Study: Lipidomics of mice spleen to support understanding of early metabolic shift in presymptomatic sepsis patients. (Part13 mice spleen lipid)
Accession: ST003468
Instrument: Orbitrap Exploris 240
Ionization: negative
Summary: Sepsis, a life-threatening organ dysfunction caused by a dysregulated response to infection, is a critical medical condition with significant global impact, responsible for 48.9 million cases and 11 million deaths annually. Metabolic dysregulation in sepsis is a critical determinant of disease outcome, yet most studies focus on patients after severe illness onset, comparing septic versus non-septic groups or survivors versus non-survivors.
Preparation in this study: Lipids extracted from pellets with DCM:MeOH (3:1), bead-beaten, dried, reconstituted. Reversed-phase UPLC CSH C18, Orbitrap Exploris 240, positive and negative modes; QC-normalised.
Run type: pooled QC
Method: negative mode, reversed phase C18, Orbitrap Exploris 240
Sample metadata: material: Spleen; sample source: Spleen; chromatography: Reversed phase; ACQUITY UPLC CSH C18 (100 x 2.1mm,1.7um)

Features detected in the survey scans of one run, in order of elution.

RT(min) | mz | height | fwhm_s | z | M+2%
1.47 | 621.957 | 6.3e5 | 7 | - | -
1.48 | 485.337 | 7.2e5 | 3 | 1 | -
1.48 | 608.989 | 6.0e5 | 7 | 1 | 65
1.48 | 594.097 | 2.1e5 | 7 | - | -
1.49 | 678.977 | 1.6e6 | 3 | 1 | -
1.49 | 478.294 | 1.1e6 | 4 | 1 | -
1.49 | 677.981 | 3.9e5 | 3 | - | -
1.50 | 524.299 | 2.2e5 | 3 | 1 | -
1.50 | 387.097 | 2.1e5 | 8 | - | -
1.51 | 462.080 | 5.2e5 | 3 | - | -
1.52 | 581.957 | 1.1e6 | 5 | 1 | 60
1.52 | 426.103 | 8.7e5 | 3 | 1 | 61
1.52 | 591.987 | 6.6e5 | 3 | 1 | 29
1.52 | 225.008 | 6.0e5 | 4 | - | -
1.52 | 655.976 | 5.2e5 | 3 | 1 | 70
1.52 | 464.077 | 4.9e5 | 3 | 1 | 32
1.52 | 433.102 | 4.2e5 | 5 | - | -
1.52 | 299.026 | 2.8e5 | 4 | - | -
1.52 | 666.004 | 2.5e5 | 4 | 1 | 36
1.52 | 592.362 | 2.3e5 | 4 | 1 | -
1.53 | 563.033 | 1.6e6 | 5 | 1 | 29
1.53 | 637.052 | 1.0e6 | 4 | 1 | 34
1.53 | 549.070 | 5.6e5 | 5 | 1 | 19
1.53 | 571.929 | 4.4e5 | 5 | 1 | 82
1.53 | 645.948 | 3.4e5 | 4 | 1 | 83
1.53 | 557.967 | 2.2e5 | 5 | 1 | 72
1.55 | 609.058 | 8.5e5 | 3 | 1 | 41
1.55 | 627.982 | 7.2e5 | 3 | 1 | 72
1.55 | 638.011 | 3.3e5 | 4 | 1 | 47
1.56 | 575.070 | 2.8e5 | 5 | 1 | -
1.57 | 493.069 | 7.3e5 | 3 | 1 | 23
1.57 | 521.082 | 5.2e5 | 5 | 1 | 33
1.57 | 653.086 | 4.8e5 | 7 | 1 | -
1.57 | 371.066 | 4.6e5 | 4 | 1 | 18
1.57 | 617.934 | 3.6e5 | 4 | 1 | 75
1.58 | 673.987 | 1.1e6 | 3 | 1 | 62
1.58 | 663.958 | 8.8e5 | 5 | 1 | 100
1.58 | 609.035 | 8.1e5 | 5 | 1 | 28
1.58 | 449.043 | 7.7e5 | 5 | 1 | 21
1.58 | 684.015 | 5.3e5 | 3 | 1 | 39
1.58 | 667.952 | 3.3e5 | 5 | 1 | 16
1.58 | 710.049 | 2.2e5 | 4 | - | -
1.62 | 436.283 | 1.2e6 | 4 | 1 | 4
1.66 | 681.096 | 4.5e5 | 5 | 1 | 41
1.66 | 700.021 | 3.9e5 | 5 | 1 | 64
1.67 | 219.175 | 2.7e5 | 5 | 1 | -
1.68 | 655.976 | 5.9e5 | 7 | 1 | 67
1.68 | 666.005 | 2.3e5 | 7 | 1 | 39
1.69 | 683.057 | 1.9e6 | 4 | 1 | 35
1.69 | 567.088 | 1.1e6 | 4 | 1 | 31
1.69 | 691.953 | 9.4e5 | 4 | 1 | 100
1.69 | 701.982 | 6.0e5 | 4 | 1 | 64
1.69 | 521.082 | 3.7e5 | 4 | 1 | 31
1.69 | 683.921 | 3.3e5 | 5 | 1 | 57
1.69 | 695.948 | 3.2e5 | 4 | 1 | 24
1.69 | 681.924 | 2.7e5 | 5 | 1 | -
1.71 | 462.299 | 5.6e5 | 5 | 1 | -
1.71 | 555.988 | 2.8e5 | 3 | 1 | 91
1.71 | 431.123 | 2.8e5 | 3 | 1 | 24
1.72 | 637.053 | 8.5e5 | 7 | 1 | 36
1.72 | 547.092 | 5.1e5 | 3 | 1 | 28
1.72 | 645.948 | 3.8e5 | 7 | 1 | 98
1.72 | 551.965 | 3.4e5 | 4 | 1 | 40
1.72 | 215.868 | 2.8e5 | 28 | - | -
1.72 | 566.017 | 2.8e5 | 3 | 1 | 51
1.73 | 533.040 | 5.5e5 | 3 | 1 | 23
1.73 | 541.936 | 2.0e5 | 4 | 1 | 84
1.79 | 606.038 | 8.0e5 | 10 | 1 | 27
1.79 | 207.837 | 3.7e5 | 28 | - | -
1.79 | 371.066 | 3.4e5 | 6 | 1 | 19
1.80 | 219.845 | 6.2e5 | 29 | - | -
1.80 | 506.050 | 2.6e5 | 4 | 1 | 38
1.81 | 502.027 | 1.3e6 | 4 | 1 | 17
1.81 | 481.969 | 1.3e6 | 4 | 1 | 75
1.81 | 445.078 | 7.1e5 | 4 | 1 | -
1.81 | 256.955 | 6.9e5 | 31 | - | -
1.81 | 440.027 | 3.6e5 | 4 | 1 | 16
1.81 | 541.980 | 3.6e5 | 4 | 1 | 43
1.81 | 485.963 | 2.7e5 | 4 | 1 | -
1.81 | 516.079 | 2.4e5 | 4 | 1 | 23
1.81 | 473.937 | 2.2e5 | 5 | 1 | 34
1.81 | 531.952 | 2.0e5 | 3 | 1 | 67
1.81 | 523.056 | 2.0e5 | 5 | 1 | -
1.82 | 655.060 | 4.5e5 | 4 | 1 | 36
1.82 | 581.994 | 3.1e5 | 4 | 1 | 63
1.82 | 673.985 | 2.8e5 | 3 | 1 | 85
1.82 | 449.043 | 2.6e5 | 3 | 1 | 26
1.82 | 367.185 | 2.4e5 | 3 | 1 | -
1.82 | 663.957 | 2.2e5 | 3 | - | -
1.83 | 607.077 | 1.7e6 | 5 | 1 | 34
1.83 | 626.002 | 1.3e6 | 5 | 1 | 73
1.83 | 447.063 | 6.4e5 | 5 | 1 | 26
1.83 | 636.031 | 5.7e5 | 9 | 1 | 33
1.83 | 563.069 | 3.8e5 | 5 | 1 | 24
1.83 | 661.978 | 3.2e5 | 5 | 1 | 55
1.83 | 357.014 | 2.7e5 | 5 | 1 | -
1.83 | 665.952 | 2.2e5 | 3 | 1 | 43
1.84 | 205.840 | 3.7e5 | 28 | - | -
1.84 | 653.081 | 2.2e5 | 4 | 1 | -
1.84 | 672.008 | 1.9e5 | 4 | 1 | -
1.87 | 217.865 | 1.9e5 | 29 | - | -
1.88 | 645.948 | 5.9e5 | 3 | 1 | 95
1.89 | 637.052 | 1.7e6 | 4 | 1 | 36
1.89 | 655.976 | 1.6e6 | 4 | 1 | 63
1.89 | 666.005 | 6.7e5 | 5 | 1 | 38
1.89 | 649.943 | 2.1e5 | 3 | - | -
1.91 | 221.025 | 3.5e5 | 30 | 1 | -
1.91 | 493.242 | 2.9e5 | 30 | 1 | -
1.91 | 299.002 | 2.4e5 | 29 | - | -
1.92 | 636.349 | 2.0e5 | 7 | 1 | -
1.93 | 210.950 | 7.9e5 | 31 | - | -
1.93 | 221.842 | 4.4e5 | 28 | - | -
1.93 | 341.049 | 3.1e5 | 29 | 1 | -
1.96 | 649.942 | 2.0e5 | 3 | - | -
1.99 | 695.976 | 7.1e5 | 5 | - | -
1.99 | 720.091 | 3.4e5 | 10 | - | -
1.99 | 367.185 | 2.8e5 | 4 | - | -
1.99 | 594.377 | 2.1e5 | 6 | - | -
1.99 | 441.301 | 2.0e5 | 4 | - | -
2.00 | 299.026 | 1.5e6 | 5 | 1 | 16
2.00 | 371.066 | 1.4e6 | 4 | 1 | 22
2.00 | 697.973 | 1.0e6 | 5 | 1 | 49
2.00 | 701.085 | 6.6e5 | 7 | 1 | -
2.00 | 721.011 | 5.4e5 | 8 | - | -
2.00 | 507.121 | 4.9e5 | 4 | - | -
2.00 | 658.004 | 4.6e5 | 10 | 1 | -
2.00 | 731.039 | 3.8e5 | 6 | - | -
2.00 | 434.872 | 3.5e5 | 21 | - | -
2.00 | 732.038 | 3.0e5 | 8 | - | -
2.00 | 627.028 | 2.1e5 | 5 | - | -
2.00 | 1184.170 | 2.0e5 | 7 | 1 | 98
2.01 | 683.005 | 8.8e5 | 10 | 1 | 62
2.01 | 695.110 | 6.8e5 | 5 | 1 | 33
2.01 | 1122.192 | 4.9e5 | 6 | 1 | -
2.01 | 623.109 | 3.9e5 | 8 | - | -
2.01 | 203.074 | 3.4e5 | 6 | - | -
2.01 | 681.022 | 2.4e5 | 5 | - | -
2.01 | 676.023 | 2.3e5 | 9 | - | -
2.01 | 227.492 | 2.3e5 | 5 | - | -
2.01 | 317.072 | 1.9e5 | 4 | - | -
2.01 | 1158.169 | 1.9e5 | 6 | - | -
2.02 | 607.137 | 1.7e6 | 5 | 1 | 30
2.02 | 561.131 | 1.5e6 | 5 | 1 | 31
2.02 | 203.087 | 1.1e6 | 6 | - | -
2.02 | 298.047 | 1.0e6 | 4 | - | -
2.02 | 299.043 | 6.5e5 | 4 | - | -
2.02 | 696.977 | 5.4e5 | 5 | - | -
2.02 | 606.140 | 4.6e5 | 4 | - | -
2.02 | 285.065 | 4.4e5 | 3 | - | -
2.02 | 719.091 | 4.4e5 | 10 | - | -
2.02 | 447.064 | 4.2e5 | 6 | - | -
2.02 | 667.116 | 4.1e5 | 8 | 1 | -
2.02 | 359.083 | 4.0e5 | 3 | 1 | -
2.02 | 560.134 | 3.9e5 | 5 | - | -
2.02 | 693.035 | 3.9e5 | 10 | - | -
2.02 | 618.057 | 3.3e5 | 5 | - | -
2.02 | 748.044 | 3.2e5 | 8 | - | -
2.02 | 749.045 | 3.1e5 | 4 | 1 | -
2.02 | 615.118 | 3.1e5 | 5 | 1 | 62
2.02 | 431.032 | 2.9e5 | 5 | - | -
2.02 | 1126.268 | 2.6e5 | 5 | - | -
2.02 | 610.267 | 2.6e5 | 4 | - | -
2.02 | 721.090 | 2.5e5 | 7 | - | -
2.02 | 1169.194 | 2.2e5 | 4 | - | -
2.03 | 664.061 | 7.8e5 | 5 | 1 | 39
2.03 | 722.009 | 7.3e5 | 8 | 1 | 27
2.03 | 635.059 | 4.4e5 | 5 | - | -
2.03 | 636.060 | 3.2e5 | 4 | - | -
2.03 | 201.071 | 3.0e5 | 5 | - | -
2.03 | 624.109 | 2.9e5 | 7 | - | -
2.03 | 686.004 | 2.7e5 | 10 | - | -
2.03 | 738.015 | 2.1e5 | 10 | - | -
2.03 | 548.297 | 2.0e5 | 3 | - | -
2.04 | 327.233 | 7.4e5 | 4 | 1 | -
2.04 | 625.105 | 5.4e5 | 8 | 1 | -
2.04 | 656.101 | 4.6e5 | 8 | - | -
2.04 | 703.085 | 4.3e5 | 6 | - | -
2.04 | 678.062 | 3.4e5 | 7 | 1 | -
2.04 | 933.337 | 2.5e5 | 3 | - | -
2.04 | 679.024 | 2.4e5 | 4 | - | -
2.05 | 720.011 | 9.4e5 | 8 | - | -
2.05 | 730.039 | 6.0e5 | 8 | - | -
2.05 | 668.032 | 5.3e5 | 9 | - | -
2.05 | 693.134 | 2.4e5 | 7 | - | -
2.06 | 889.369 | 6.1e5 | 5 | 1 | 51
2.06 | 595.100 | 2.5e5 | 3 | - | -
2.07 | 664.995 | 9.9e5 | 10 | - | -
2.07 | 727.105 | 4.7e5 | 4 | 1 | 38
2.07 | 669.033 | 4.0e5 | 8 | - | -
2.07 | 649.089 | 3.5e5 | 7 | - | -
2.07 | 474.192 | 2.4e5 | 3 | - | -
2.07 | 694.034 | 2.1e5 | 8 | - | -
2.08 | 701.999 | 4.5e5 | 5 | 1 | 97
2.08 | 712.028 | 3.9e5 | 3 | 1 | 55
2.08 | 685.077 | 2.6e5 | 5 | - | -
2.08 | 666.994 | 1.9e5 | 8 | - | -
2.09 | 683.078 | 4.0e5 | 4 | - | -
2.09 | 684.080 | 3.3e5 | 5 | - | -
2.11 | 637.052 | 4.1e5 | 4 | 1 | 37
2.12 | 577.084 | 8.3e5 | 3 | 1 | 32
2.12 | 219.845 | 4.4e5 | 4 | - | -
2.12 | 587.978 | 3.5e5 | 3 | - | -
2.12 | 585.981 | 3.3e5 | 3 | - | -
2.12 | 221.842 | 2.8e5 | 5 | - | -
2.12 | 341.048 | 2.4e5 | 5 | - | -
2.12 | 207.837 | 2.2e5 | 5 | - | -
2.12 | 711.072 | 2.1e5 | 4 | - | -
2.13 | 596.009 | 5.5e5 | 3 | 1 | 55
2.13 | 210.950 | 5.3e5 | 6 | - | -
2.13 | 256.955 | 4.9e5 | 6 | - | -
2.13 | 606.038 | 2.0e5 | 3 | - | -
2.14 | 494.105 | 6.1e5 | 3 | 1 | -
2.14 | 493.242 | 2.9e5 | 7 | 1 | -
2.14 | 497.092 | 2.4e5 | 3 | - | -
2.14 | 215.868 | 2.0e5 | 5 | - | -
2.15 | 671.099 | 1.5e6 | 3 | 1 | 50
2.15 | 523.061 | 1.1e6 | 4 | 1 | 35
2.15 | 221.025 | 3.4e5 | 15 | - | -
2.15 | 452.139 | 2.7e5 | 3 | - | -
2.16 | 464.163 | 7.7e5 | 7 | 1 | 34
2.16 | 372.901 | 2.8e5 | 35 | - | -
2.16 | 542.179 | 2.7e5 | 6 | 1 | -
2.16 | 235.926 | 2.5e5 | 16 | - | -
2.16 | 505.051 | 2.2e5 | 5 | 1 | 23
2.17 | 277.184 | 3.7e5 | 4 | 1 | -
2.17 | 291.200 | 2.9e5 | 4 | - | -
2.17 | 365.246 | 2.8e5 | 3 | - | -
2.17 | 357.013 | 2.6e5 | 7 | 1 | -
2.17 | 248.900 | 2.3e5 | 7 | - | -
2.17 | 309.174 | 2.1e5 | 4 | - | -
2.17 | 293.179 | 2.1e5 | 5 | - | -
2.18 | 311.169 | 1.2e6 | 5 | 1 | 5
2.18 | 325.184 | 1.2e6 | 4 | 1 | 4
2.18 | 421.226 | 8.7e5 | 4 | 1 | -
2.18 | 339.200 | 6.5e5 | 5 | 1 | -
2.18 | 752.510 | 6.0e5 | 3 | 1 | -
2.18 | 297.153 | 5.7e5 | 5 | 1 | -
2.18 | 474.192 | 5.4e5 | 5 | 1 | -
2.18 | 604.150 | 4.7e5 | 5 | - | -
2.18 | 265.148 | 4.1e5 | 4 | - | -
2.18 | 672.137 | 4.0e5 | 5 | 1 | -
2.18 | 735.520 | 3.6e5 | 3 | 1 | -
2.18 | 429.266 | 3.2e5 | 6 | - | -
2.18 | 429.195 | 3.1e5 | 4 | 1 | -
2.18 | 683.504 | 2.7e5 | 4 | 1 | -
2.18 | 249.978 | 2.4e5 | 13 | - | -
2.19 | 373.045 | 8.1e5 | 6 | 1 | 19
2.19 | 417.244 | 5.9e5 | 5 | 1 | -
2.19 | 495.221 | 2.9e5 | 7 | 1 | -
2.19 | 513.226 | 2.2e5 | 7 | - | -
2.19 | 731.065 | 2.2e5 | 5 | 1 | 44
2.20 | 803.396 | 3.2e5 | 5 | 1 | 91
2.20 | 801.400 | 2.7e5 | 5 | 1 | -
2.21 | 431.032 | 4.3e5 | 8 | 1 | 23
2.23 | 203.087 | 5.7e5 | 4 | - | -
2.23 | 458.127 | 5.1e5 | 4 | 1 | -
2.23 | 859.345 | 4.4e5 | 3 | 1 | -
2.23 | 449.043 | 3.1e5 | 4 | - | -
2.23 | 452.139 | 2.8e5 | 4 | - | -
2.23 | 477.141 | 2.4e5 | 4 | 1 | 34
2.23 | 203.074 | 2.2e5 | 3 | - | -
2.24 | 584.078 | 1.2e6 | 3 | 1 | 44
2.24 | 666.005 | 1.1e6 | 3 | 1 | 29
2.24 | 1043.172 | 9.5e5 | 3 | 1 | 95
2.24 | 303.233 | 8.2e5 | 3 | 1 | -
2.24 | 494.105 | 7.7e5 | 4 | 1 | 13
2.24 | 301.023 | 4.8e5 | 3 | - | -
2.24 | 300.026 | 4.7e5 | 4 | - | -
2.24 | 464.074 | 4.3e5 | 3 | - | -
2.24 | 953.121 | 4.3e5 | 3 | 1 | 82
2.24 | 465.208 | 3.1e5 | 3 | - | -
2.24 | 513.117 | 2.4e5 | 4 | - | -
2.25 | 717.104 | 5.5e5 | 4 | 1 | 74
2.25 | 655.063 | 4.5e5 | 3 | 1 | 51
2.25 | 680.057 | 4.3e5 | 5 | 1 | 46
2.25 | 466.071 | 3.2e5 | 3 | - | -
2.25 | 659.969 | 2.3e5 | 3 | - | -
2.26 | 591.118 | 5.0e5 | 3 | 1 | 24
2.26 | 623.090 | 4.8e5 | 3 | 1 | 32
2.26 | 649.942 | 3.3e5 | 3 | 1 | -
2.26 | 610.042 | 2.3e5 | 3 | - | -
2.27 | 785.092 | 1.5e6 | 4 | 1 | -
2.27 | 645.947 | 8.7e5 | 3 | 1 | 87
2.27 | 707.076 | 8.5e5 | 4 | 1 | 82
2.27 | 734.095 | 7.7e5 | 4 | 1 | 49
2.27 | 670.029 | 6.8e5 | 6 | 1 | -
2.27 | 256.955 | 6.0e5 | 9 | - | -
2.27 | 711.073 | 2.6e5 | 5 | - | -
2.28 | 787.066 | 1.7e6 | 4 | 1 | 51
2.28 | 805.993 | 1.5e6 | 4 | 1 | 78
2.28 | 816.021 | 5.5e5 | 4 | 1 | 56
2.28 | 537.114 | 3.1e5 | 4 | 1 | -
2.28 | 681.095 | 2.3e5 | 3 | 1 | -
2.29 | 672.005 | 1.6e6 | 3 | 1 | 70
2.29 | 683.056 | 7.4e5 | 4 | 1 | 37
2.29 | 682.035 | 7.1e5 | 3 | - | -
2.29 | 795.964 | 6.1e5 | 4 | 1 | 98
2.29 | 219.845 | 5.0e5 | 5 | - | -
2.29 | 573.090 | 3.0e5 | 4 | - | -
2.29 | 701.981 | 2.7e5 | 3 | 1 | 59
2.29 | 700.020 | 2.6e5 | 4 | 1 | 58
2.29 | 600.109 | 2.4e5 | 3 | 1 | -
2.29 | 205.840 | 2.3e5 | 6 | - | -
2.29 | 341.049 | 2.3e5 | 5 | - | -
2.30 | 663.973 | 8.9e5 | 3 | 1 | 30
2.30 | 661.976 | 7.7e5 | 3 | 1 | -
2.30 | 210.950 | 6.0e5 | 7 | - | -
2.30 | 660.001 | 4.4e5 | 5 | 1 | -
2.30 | 691.953 | 3.5e5 | 3 | 1 | 95
2.30 | 221.842 | 3.3e5 | 6 | - | -
2.30 | 799.959 | 3.1e5 | 4 | 1 | 21
2.30 | 215.868 | 2.4e5 | 8 | - | -
2.30 | 207.837 | 2.3e5 | 6 | - | -
2.33 | 583.986 | 7.2e5 | 5 | - | -
2.35 | 524.112 | 1.6e6 | 6 | 1 | -
2.35 | 203.074 | 1.1e6 | 5 | - | -
2.35 | 1013.127 | 1.0e6 | 5 | 1 | 64
2.35 | 534.119 | 6.4e5 | 5 | - | -
2.35 | 464.314 | 6.3e5 | 5 | - | -
2.35 | 623.955 | 6.2e5 | 3 | - | -
2.35 | 201.071 | 4.7e5 | 5 | - | -
2.35 | 975.154 | 4.3e5 | 3 | - | -
2.36 | 501.087 | 1.9e6 | 5 | 1 | -
2.36 | 417.071 | 1.5e6 | 5 | 1 | -
2.36 | 549.089 | 1.3e6 | 6 | 1 | 49
2.36 | 462.073 | 1.2e6 | 3 | - | -
2.36 | 533.117 | 1.1e6 | 5 | - | -
2.36 | 371.065 | 1.0e6 | 4 | - | -
2.36 | 947.196 | 9.9e5 | 4 | 1 | 81
2.36 | 1012.126 | 8.9e5 | 6 | - | -
2.36 | 544.038 | 8.5e5 | 5 | - | -
2.36 | 610.984 | 8.2e5 | 5 | - | -
2.36 | 608.986 | 8.2e5 | 5 | - | -
2.36 | 551.147 | 6.2e5 | 5 | - | -
2.36 | 594.014 | 4.9e5 | 7 | - | -
2.36 | 619.016 | 4.0e5 | 7 | - | -
2.36 | 743.138 | 3.8e5 | 3 | - | -
2.36 | 593.095 | 3.4e5 | 5 | - | -
2.37 | 627.067 | 6.5e5 | 4 | - | -
2.37 | 601.007 | 5.7e5 | 5 | - | -
2.37 | 391.073 | 5.6e5 | 7 | - | -
2.37 | 551.012 | 5.4e5 | 5 | - | -
2.37 | 610.062 | 5.2e5 | 5 | - | -
2.37 | 645.073 | 4.4e5 | 6 | - | -
2.37 | 227.496 | 4.3e5 | 7 | - | -
2.37 | 227.492 | 4.2e5 | 5 | - | -
2.37 | 656.020 | 3.9e5 | 6 | - | -
2.37 | 591.137 | 3.7e5 | 6 | - | -
2.37 | 553.011 | 3.6e5 | 5 | - | -
2.38 | 390.077 | 9.5e5 | 7 | - | -
2.38 | 645.991 | 7.0e5 | 7 | - | -
2.38 | 526.108 | 4.9e5 | 6 | - | -
2.39 | 811.319 | 1.2e6 | 3 | 1 | -
2.39 | 647.989 | 4.1e5 | 7 | - | -
2.40 | 440.074 | 4.5e5 | 3 | - | -
2.41 | 1022.156 | 6.4e5 | 3 | 1 | 88
2.41 | 568.089 | 5.3e5 | 3 | - | -
2.41 | 731.066 | 2.7e5 | 3 | - | -
2.41 | 774.039 | 2.5e5 | 4 | - | -
2.42 | 785.092 | 1.5e6 | 4 | 1 | -
2.42 | 805.993 | 1.4e6 | 4 | 1 | 61
2.42 | 707.076 | 1.2e6 | 4 | 1 | 75
2.42 | 734.095 | 6.1e5 | 3 | 1 | 40
2.42 | 711.072 | 3.6e5 | 4 | 1 | -
2.42 | 816.022 | 3.0e5 | 3 | 1 | -
2.42 | 868.220 | 2.3e5 | 3 | - | -
2.42 | 666.096 | 2.3e5 | 4 | - | -
2.42 | 249.978 | 2.2e5 | 29 | - | -
2.42 | 505.123 | 1.9e5 | 3 | - | -
2.43 | 787.064 | 1.6e6 | 5 | 1 | 54
2.43 | 795.964 | 1.3e6 | 4 | 1 | 105
2.43 | 595.095 | 1.2e6 | 5 | 1 | 31
2.43 | 445.084 | 8.0e5 | 5 | 1 | 29
2.43 | 652.045 | 7.9e5 | 4 | 1 | 21
2.43 | 635.981 | 7.1e5 | 4 | 1 | 25
2.43 | 373.045 | 7.1e5 | 5 | 1 | -
2.43 | 571.111 | 2.8e5 | 3 | - | -
2.43 | 691.997 | 2.4e5 | 3 | - | -
2.43 | 658.065 | 2.0e5 | 3 | - | -
2.44 | 680.057 | 1.0e6 | 4 | 1 | 36
2.44 | 621.957 | 6.9e5 | 4 | 1 | 103
2.44 | 625.952 | 3.3e5 | 4 | 1 | -
2.44 | 683.056 | 3.0e5 | 5 | 1 | -
2.44 | 656.067 | 2.8e5 | 3 | - | -
2.44 | 637.142 | 2.6e5 | 4 | 1 | -
2.45 | 659.999 | 1.3e6 | 4 | 1 | 97
2.45 | 663.995 | 4.9e5 | 5 | 1 | 28
2.45 | 235.926 | 2.6e5 | 29 | - | -
2.51 | 547.092 | 5.9e5 | 5 | 1 | -
2.51 | 566.017 | 3.6e5 | 3 | 1 | 42
2.51 | 555.988 | 2.4e5 | 5 | 1 | 80
2.53 | 419.180 | 2.6e5 | 5 | 1 | -
2.53 | 217.866 | 2.0e5 | 25 | - | -
2.54 | 341.049 | 2.9e5 | 26 | - | -
2.55 | 711.073 | 3.1e5 | 7 | 1 | 37
2.55 | 729.995 | 2.7e5 | 7 | 1 | 73
2.55 | 700.020 | 2.4e5 | 4 | 1 | 60
2.55 | 681.096 | 1.9e5 | 5 | 1 | 41
2.58 | 205.840 | 3.8e5 | 26 | - | -
2.59 | 210.950 | 6.6e5 | 29 | - | -
